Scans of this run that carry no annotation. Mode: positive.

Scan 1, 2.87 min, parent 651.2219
mid (5-20%)	189.048 190.044 213.124 272.168 273.120 283.154 339.119 378.940 399.126 403.187 408.067 413.197 484.102 504.157 611.911 649.305
high (20-50%)	338.107
top (>50%)	337.103

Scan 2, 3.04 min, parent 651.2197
mid (5-20%)	116.859 201.088 211.167 338.109 393.881 413.191 423.833 425.844 476.921 478.028 479.808 482.114 495.208 515.196 554.018 564.057 572.820
top (>50%)	337.109

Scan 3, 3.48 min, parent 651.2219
mid (5-20%)	142.953 243.153 244.096 272.801 339.110 355.692 380.272 400.895 407.248 416.024 423.972 442.895 470.354 512.722 520.856 558.847
top (>50%)	337.103 338.110

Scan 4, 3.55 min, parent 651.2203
mid (5-20%)	118.000 211.025 214.121 215.102 225.048 230.152 260.080 293.135 333.151 337.052 343.193 376.101 391.101 409.045 475.550 477.238
high (20-50%)	338.109
top (>50%)	337.105

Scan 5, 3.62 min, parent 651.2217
mid (5-20%)	148.837 200.902 264.089 320.759 331.224 339.110 339.150 367.043 370.437 391.931 408.055 417.948 464.839 497.041 502.913 630.998
high (20-50%)	338.109
top (>50%)	337.105

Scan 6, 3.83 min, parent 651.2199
mid (5-20%)	136.076 206.925 217.139 223.031 257.053 274.106 291.924 295.054 316.130 330.851 337.162 349.166 356.180 361.070 377.993 512.885
high (20-50%)	338.107
top (>50%)	337.105

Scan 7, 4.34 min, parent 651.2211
mid (5-20%)	125.027 135.007 186.882 299.069 336.224 337.152 341.879 357.186 373.123 397.745 439.172 445.930 459.050 471.147 475.013 594.235
high (20-50%)	338.105
top (>50%)	337.107

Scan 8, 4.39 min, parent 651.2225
mid (5-20%)	128.070 183.105 249.024 250.938 270.982 295.030 321.019 337.151 338.105 365.134 366.950 421.185 509.769 517.120 527.167 541.998 597.617
top (>50%)	337.105

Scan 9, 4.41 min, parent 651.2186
mid (5-20%)	168.027 222.156 222.885 238.228 247.093 276.028 318.222 338.112 338.151 341.159 370.085 370.230 412.185 426.998 540.976 591.273 602.276
top (>50%)	337.105

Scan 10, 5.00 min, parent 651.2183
mid (5-20%)	111.874 135.111 147.113 167.075 265.147 327.185 350.787 380.141 422.729 441.851 459.860 519.845 544.366 566.112 632.017
high (20-50%)	338.111 340.281
top (>50%)	337.107

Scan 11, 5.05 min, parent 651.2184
mid (5-20%)	108.091 115.050 148.123 164.930 168.034 189.128 219.029 337.184 339.185 340.280 354.097 373.146 417.185 423.289 437.083 630.080
high (20-50%)	338.109
top (>50%)	337.105

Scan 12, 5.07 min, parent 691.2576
mid (5-20%)	175.029 205.082 260.099 476.860 511.121 513.182 526.187 539.239 651.865 657.964 660.249 660.327 661.249 673.253 674.249
high (20-50%)	659.237 662.250
top (>50%)	691.264

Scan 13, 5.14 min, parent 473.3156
mid (5-20%)	86.073 96.923 110.972 112.116 119.088 153.052 225.045 231.075 234.098 249.222 301.018 303.818 336.906 338.111 380.861
high (20-50%)	356.236
top (>50%)	118.087 152.048

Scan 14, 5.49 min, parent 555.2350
mid (5-20%)	123.046 134.966 137.136 143.936 159.014 173.096 192.072 213.002 307.195 337.108 344.900 379.099 427.119 429.182 439.172 468.321 555.234
top (>50%)	142.940

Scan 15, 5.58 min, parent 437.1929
mid (5-20%)	109.101 119.091 120.091 126.136 131.005 135.118 140.075 204.041 209.970 212.895 216.881 217.057 230.137 252.999 295.109 307.160 351.178
top (>50%)	437.195

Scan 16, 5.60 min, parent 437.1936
low (<5%)	222.093 261.058 281.161 398.856
mid (5-20%)	143.088 151.042 155.083 161.013 176.070 197.013 229.043 287.111 303.122 304.137 339.069 393.069 418.448
top (>50%)	437.194

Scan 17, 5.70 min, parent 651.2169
mid (5-20%)	129.075 185.079 249.024 311.165 320.705 334.971 350.935 351.006 358.340 359.175 419.086 506.824 510.123 510.590 551.106 557.245
high (20-50%)	338.104
top (>50%)	337.104

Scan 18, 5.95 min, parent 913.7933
low (<5%)	338.170 479.384 516.939 533.191 564.911 679.486
mid (5-20%)	116.076 223.102 350.206 380.303 420.305 457.457 459.409 472.414 496.469 726.047
high (20-50%)	458.398
top (>50%)	457.398

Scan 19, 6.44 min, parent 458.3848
mid (5-20%)	66.066 95.102 96.044 97.102 105.072 115.044 131.087 132.989 144.102 164.926 169.049 205.127 253.201 371.162 381.296 385.129 418.204
top (>50%)	458.384

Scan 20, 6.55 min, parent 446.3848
mid (5-20%)	85.017 112.040 113.133 115.082 117.054 130.089 144.100 160.990 176.080 246.041 326.178 329.897 341.064 343.907 355.160 383.158 409.104
top (>50%)	446.384

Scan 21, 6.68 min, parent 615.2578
mid (5-20%)	90.098 105.076 111.120 133.000 164.933 177.116 227.194 300.215 317.229 337.152 338.110 339.109 371.162 435.285 549.227 573.224 613.340
top (>50%)	337.105

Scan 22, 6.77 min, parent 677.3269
mid (5-20%)	142.938 177.132 201.051 221.150 225.066 241.053 253.214 289.200 357.148 365.142 365.225 387.125 518.315 540.075 585.872
high (20-50%)	337.105 364.214
top (>50%)	363.215

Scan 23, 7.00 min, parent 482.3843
high (20-50%)	97.031 139.077 146.114 151.006 153.063 164.034 168.082 177.084 177.110 185.044 252.155 283.117 333.216 337.111 337.158
top (>50%)	379.313 395.314 396.316

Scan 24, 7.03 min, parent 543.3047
mid (5-20%)	96.089 174.969 201.048 217.141 224.175 290.235 296.158 349.258 353.211 371.148 389.020 400.231 421.164 501.358 502.331
high (20-50%)	337.104 486.345
top (>50%)	485.343

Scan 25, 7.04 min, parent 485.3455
mid (5-20%)	70.098 133.092 150.091 170.834 176.080 181.157 198.052 221.191 299.007 310.882 328.174 337.110 386.242 396.323 397.317 401.233 460.222
top (>50%)	485.344

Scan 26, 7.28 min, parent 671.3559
mid (5-20%)	132.085 161.134 183.013 222.894 257.228 320.193 337.155 337.936 339.110 358.243 382.777 497.281 560.240 570.263 602.267
high (20-50%)	338.108 357.239
top (>50%)	337.104

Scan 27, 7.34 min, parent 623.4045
mid (5-20%)	127.071 142.946 153.902 173.138 181.087 219.064 253.128 259.964 281.117 295.171 312.168 337.162 405.253 531.332 532.346 605.387 606.405
top (>50%)	623.407

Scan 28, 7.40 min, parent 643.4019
mid (5-20%)	177.065 187.880 193.129 273.859 307.223 329.111 342.238 343.228 344.170 346.041 347.193 357.236 359.251 373.131 611.256 641.370
high (20-50%)	342.182
top (>50%)	341.179

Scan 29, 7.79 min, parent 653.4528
mid (5-20%)	80.954 159.124 275.193 328.214 338.105 338.221 339.315 348.698 350.255 351.219 356.165 369.193 394.087 577.378 579.256
high (20-50%)	337.103 350.217
top (>50%)	349.213

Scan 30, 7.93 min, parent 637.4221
mid (5-20%)	125.109 131.087 231.137 243.212 255.074 291.205 296.180 309.045 309.139 333.115 337.107 340.917 372.153 398.118 405.297 545.363 619.417
top (>50%)	637.422

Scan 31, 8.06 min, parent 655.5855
low (<5%)	109.023 124.084 156.137 196.859 217.995 221.085 221.111 333.667 339.091 339.247 341.294 375.219 653.418
mid (5-20%)	338.110 351.231
high (20-50%)	337.105 340.291
top (>50%)	339.287

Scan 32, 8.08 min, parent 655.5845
low (<5%)	73.012 81.871 105.029 133.088 148.011 149.085 177.105 202.038 286.791 331.843 340.141 613.484 641.421
mid (5-20%)	338.109 653.434
high (20-50%)	337.107 340.290
top (>50%)	339.288

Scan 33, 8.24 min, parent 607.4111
mid (5-20%)	111.087 147.019 154.969 185.079 232.146 245.144 268.136 302.216 324.209 337.104 371.153 449.298 515.358 516.346 545.359 559.572 605.458
top (>50%)	607.413

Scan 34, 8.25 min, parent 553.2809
mid (5-20%)	80.949 133.051 140.068 193.082 196.943 242.205 287.240 289.183 301.210 389.189 437.191 438.993 451.203 452.207 477.263 535.277 536.273
top (>50%)	553.281

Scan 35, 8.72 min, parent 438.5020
mid (5-20%)	112.998 140.068 145.129 146.998 147.121 187.015 215.257 216.767 217.966 219.138 252.096 255.078 255.170 295.188 321.172 378.260 378.813
top (>50%)	438.505

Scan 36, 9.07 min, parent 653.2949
mid (5-20%)	118.076 133.993 143.050 167.103 182.138 182.989 201.164 242.840 274.274 314.975 338.110 339.110 343.170 453.297 594.254 595.471 653.300
top (>50%)	337.106

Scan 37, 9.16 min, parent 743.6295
mid (5-20%)	95.086 117.080 119.091 133.090 365.183 372.824 381.324 382.322 382.361 398.329 425.271 433.985 439.060 455.331 686.521 741.616
top (>50%)	380.317 743.631

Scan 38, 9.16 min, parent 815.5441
mid (5-20%)	136.125 147.012 211.098 290.947 321.122 322.259 355.392 358.757 415.323 458.901 588.815 596.486 597.476 635.475 653.963 756.531
high (20-50%)	755.522
top (>50%)	815.539

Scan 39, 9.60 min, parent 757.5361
mid (5-20%)	169.121 215.998 226.880 243.181 257.234 300.811 310.924 338.102 349.210 455.145 637.489 638.556 639.505 680.705 698.510
high (20-50%)	697.519 699.510
top (>50%)	757.540

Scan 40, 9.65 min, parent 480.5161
mid (5-20%)	53.013 103.016 114.095 163.075 175.050 184.911 211.083 229.049 254.903 257.308 269.136 337.105 366.183 382.405 475.671
high (20-50%)	256.263 338.101
top (>50%)	480.510

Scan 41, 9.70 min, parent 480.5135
mid (5-20%)	109.099 124.093 151.031 222.129 228.238 246.849 303.302 307.035 339.113 354.292 385.906 391.684 393.231 394.126 424.447
high (20-50%)	256.264 337.107
top (>50%)	480.514

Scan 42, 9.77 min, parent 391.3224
mid (5-20%)	54.937 123.080 135.113 149.150 161.096 179.144 183.121 184.909 189.108 195.128 209.955 245.106 317.205 361.274 371.164
high (20-50%)	225.042 389.248
top (>50%)	134.099

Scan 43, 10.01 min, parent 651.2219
mid (5-20%)	104.009 168.037 181.123 182.901 184.895 191.140 224.062 230.007 233.022 233.056 249.145 256.110 288.981 327.181 331.025 331.105
high (20-50%)	338.115
top (>50%)	337.107

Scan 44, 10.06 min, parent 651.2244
mid (5-20%)	104.009 121.101 133.092 163.009 173.992 178.117 208.182 242.874 283.914 309.825 310.276 400.720 427.228 472.050 649.397 649.497
high (20-50%)	338.112
top (>50%)	337.106

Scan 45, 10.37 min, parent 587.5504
mid (5-20%)	80.952 109.000 132.987 158.972 176.075 178.970 187.070 208.891 210.016 221.964 224.866 255.116 260.077 342.126 442.315 453.201 459.341
top (>50%)	587.547

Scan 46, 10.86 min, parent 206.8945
mid (5-20%)	83.062 95.064 107.059 108.062 125.083 125.112 137.075 139.096 147.090 149.073 163.096 164.117 165.143 166.101 188.098
high (20-50%)	124.089 148.089
top (>50%)	150.068

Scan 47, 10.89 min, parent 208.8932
mid (5-20%)	57.971 107.059 109.077 121.017 122.102 124.088 125.074 134.073 138.064 140.101 141.101 150.101 153.065 164.082 165.115 166.098
high (20-50%)	148.087
top (>50%)	150.068

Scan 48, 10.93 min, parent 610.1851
mid (5-20%)	221.085 233.025 287.014 373.083
high (20-50%)	149.047 167.056 281.053 285.011 300.061 344.982 356.075 415.037 418.998 419.995
top (>50%)	239.096 299.062 355.072 357.068

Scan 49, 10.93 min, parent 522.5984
mid (5-20%)	105.011 119.983 134.014 135.008 180.989 190.912 204.980 223.090 230.101 238.115 254.050 270.318 272.936 343.222 349.226 359.146 362.821
top (>50%)	522.597

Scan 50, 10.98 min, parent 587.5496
mid (5-20%)	87.043 103.002 107.965 147.019 184.887 190.025 195.020 206.896 216.925 216.975 226.956 253.141 254.820 351.141 417.184 429.701 459.319
top (>50%)	587.549

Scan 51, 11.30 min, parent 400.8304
mid (5-20%)	80.949 118.968 121.065 197.072 200.860 205.068 207.017 216.925 266.849 283.261 286.059 295.157 328.056 341.211 386.164 398.448
high (20-50%)	399.215
top (>50%)	399.311

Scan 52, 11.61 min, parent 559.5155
mid (5-20%)	106.953 132.911 149.926 159.976 163.078 198.996 208.039 226.954 226.984 269.251 288.967 357.205 373.139
high (20-50%)	147.021 190.025 216.928 237.110
top (>50%)	559.519

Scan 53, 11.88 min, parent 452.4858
mid (5-20%)	93.060 97.068 135.008 190.019 217.060 218.941 226.955 231.157 232.074 256.983 269.062 286.913 315.191 367.177 385.173 413.264
high (20-50%)	337.104
top (>50%)	452.480

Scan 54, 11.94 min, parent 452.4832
mid (5-20%)	135.005 152.093 169.010 200.202 202.059 229.232 233.096 244.009 255.055 255.116 256.060 256.267 285.293 293.098 295.211 371.157
high (20-50%)	228.239
top (>50%)	452.484

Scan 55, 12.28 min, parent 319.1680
mid (5-20%)	67.101 121.091 137.099 178.181 198.147 214.109 219.153 236.107 237.117 241.056 245.097 277.149 278.216 297.946 304.127 317.230
high (20-50%)	213.114
top (>50%)	319.168

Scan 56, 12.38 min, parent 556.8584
high (20-50%)	89.058 90.976 97.100 111.083 182.890 193.157 218.917 226.956 232.981 233.130 258.046 266.866 287.972 311.016 320.105 352.896 555.296
top (>50%)	216.929

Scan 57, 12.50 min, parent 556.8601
high (20-50%)	104.013 139.075 257.062 281.241 309.212 339.080 541.401
top (>50%)	90.980 111.087 125.931 126.040 147.013 160.006 194.987 218.917 224.863 226.953 251.086

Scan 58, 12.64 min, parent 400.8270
mid (5-20%)	104.009 109.894 134.018 193.120 193.156 209.080 210.102 213.051 216.921 233.909 264.855 283.271 299.162 331.213 360.201
high (20-50%)	206.898
top (>50%)	399.211 399.307

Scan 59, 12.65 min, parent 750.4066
mid (5-20%)	157.122 216.922 227.203 233.026 234.031 302.977 400.836 468.873 510.560 532.072 621.314 709.473 713.378
high (20-50%)	226.950 710.383 712.386
top (>50%)	709.379 711.385

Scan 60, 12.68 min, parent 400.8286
mid (5-20%)	134.016 137.057 140.905 176.033 190.020 193.079 193.124 196.871 210.974 223.093 230.107 289.235 368.977 398.246
high (20-50%)	216.920 399.209 399.272
top (>50%)	399.312

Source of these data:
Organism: Porites
MS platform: maXis
Study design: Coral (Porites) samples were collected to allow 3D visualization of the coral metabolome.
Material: coral tissue
Project: 3D Coral Metabolomics
MassIVE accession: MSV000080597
